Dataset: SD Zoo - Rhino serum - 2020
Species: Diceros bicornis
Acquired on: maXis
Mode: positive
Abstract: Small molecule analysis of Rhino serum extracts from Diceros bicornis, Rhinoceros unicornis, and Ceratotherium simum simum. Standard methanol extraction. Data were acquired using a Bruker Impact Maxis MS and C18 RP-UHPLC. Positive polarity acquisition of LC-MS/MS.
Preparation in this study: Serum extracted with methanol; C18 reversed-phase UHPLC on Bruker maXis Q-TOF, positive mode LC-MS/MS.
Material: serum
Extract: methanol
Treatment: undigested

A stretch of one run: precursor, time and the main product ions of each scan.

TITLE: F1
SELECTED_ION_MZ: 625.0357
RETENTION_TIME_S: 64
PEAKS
(331.953 1.4)
(351.961 1.1)
(393.970 2.4)
(413.977 1.4)
(415.973 1.5)
(455.988 2.5)
(475.994 2.4)
(477.990 4.7)
(540.006 11.5)
(541.009 1.4)
(558.017 3.7)
(622.028 100.0)
(623.031 17.6)
$$$$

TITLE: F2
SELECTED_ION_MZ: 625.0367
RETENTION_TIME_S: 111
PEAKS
(331.954 1.4)
(393.971 2.6)
(413.978 1.7)
(415.972 1.5)
(455.988 2.4)
(475.993 2.7)
(477.990 4.5)
(540.006 11.7)
(541.011 1.7)
(558.017 4.5)
(622.029 100.0)
(623.032 17.6)
$$$$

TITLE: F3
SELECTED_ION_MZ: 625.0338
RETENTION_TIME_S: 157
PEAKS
(331.955 1.3)
(351.960 1.0)
(393.971 2.6)
(413.978 1.5)
(415.972 1.8)
(455.990 2.4)
(475.995 2.5)
(477.990 4.6)
(540.007 12.6)
(541.011 1.9)
(558.016 3.9)
(622.029 100.0)
(623.031 17.6)
$$$$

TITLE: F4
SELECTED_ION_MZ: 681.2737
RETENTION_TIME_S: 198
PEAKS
(174.059 6.1)
(204.066 18.3)
(206.085 5.3)
(259.111 7.1)
(301.117 65.6)
(302.120 12.6)
(313.118 7.8)
(319.129 100.0)
(320.133 9.7)
(321.134 6.2)
(331.086 5.7)
(337.140 10.0)
(345.144 8.0)
(622.031 6.5)
$$$$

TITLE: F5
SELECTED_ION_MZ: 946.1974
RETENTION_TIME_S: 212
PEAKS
(147.045 24.8)
(148.048 3.6)
(230.058 12.4)
(259.059 3.3)
(261.080 2.9)
(271.060 100.0)
(272.064 19.2)
(273.072 2.9)
(305.064 4.7)
(323.078 18.2)
(324.077 4.7)
(447.089 10.8)
(499.111 2.9)
(769.156 5.6)
$$$$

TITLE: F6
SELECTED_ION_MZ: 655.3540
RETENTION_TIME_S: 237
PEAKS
(155.072 5.3)
(261.125 5.2)
(333.064 11.3)
(393.212 4.5)
(481.260 7.0)
(622.051 5.5)
(652.336 7.0)
(652.840 8.7)
(653.339 4.7)
(655.349 100.0)
$$$$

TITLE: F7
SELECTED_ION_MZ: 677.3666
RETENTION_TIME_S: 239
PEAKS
(89.061 9.1)
(133.087 5.4)
(481.264 7.2)
(525.296 6.5)
(622.027 7.2)
(674.359 20.4)
(674.858 11.7)
(675.358 10.3)
(677.364 100.0)
$$$$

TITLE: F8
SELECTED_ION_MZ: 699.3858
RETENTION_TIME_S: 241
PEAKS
(137.058 4.7)
(481.263 8.5)
(644.005 7.7)
(696.364 7.1)
(696.876 7.1)
(697.362 6.5)
(699.377 100.0)
$$$$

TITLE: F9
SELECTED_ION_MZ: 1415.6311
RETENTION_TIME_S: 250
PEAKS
(129.054 30.9)
(133.050 29.7)
(145.050 23.0)
(147.065 83.3)
(163.060 42.6)
(243.087 24.0)
(273.097 40.0)
(279.108 100.0)
(295.102 66.2)
(309.119 82.4)
(325.114 61.7)
(441.159 33.1)
(455.315 29.4)
(473.328 62.9)
$$$$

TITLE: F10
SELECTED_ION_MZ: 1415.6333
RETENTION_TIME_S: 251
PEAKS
(145.050 28.3)
(147.065 50.9)
(163.058 30.1)
(225.077 18.2)
(243.087 41.0)
(259.081 35.0)
(273.097 30.5)
(279.108 100.0)
(295.103 76.1)
(309.117 78.5)
(325.112 35.4)
(441.159 27.9)
(455.318 31.3)
(473.326 51.7)
$$$$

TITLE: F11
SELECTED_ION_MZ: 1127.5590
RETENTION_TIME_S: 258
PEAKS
(507.131 13.4)
(1127.561 100.0)
$$$$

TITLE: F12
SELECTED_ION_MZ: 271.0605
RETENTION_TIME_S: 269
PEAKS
(119.048 3.7)
(121.105 3.2)
(131.005 4.2)
(149.012 8.8)
(153.016 18.6)
(167.025 4.7)
(197.061 7.1)
(198.067 3.0)
(213.057 11.5)
(225.050 3.9)
(269.046 5.8)
(271.059 100.0)
$$$$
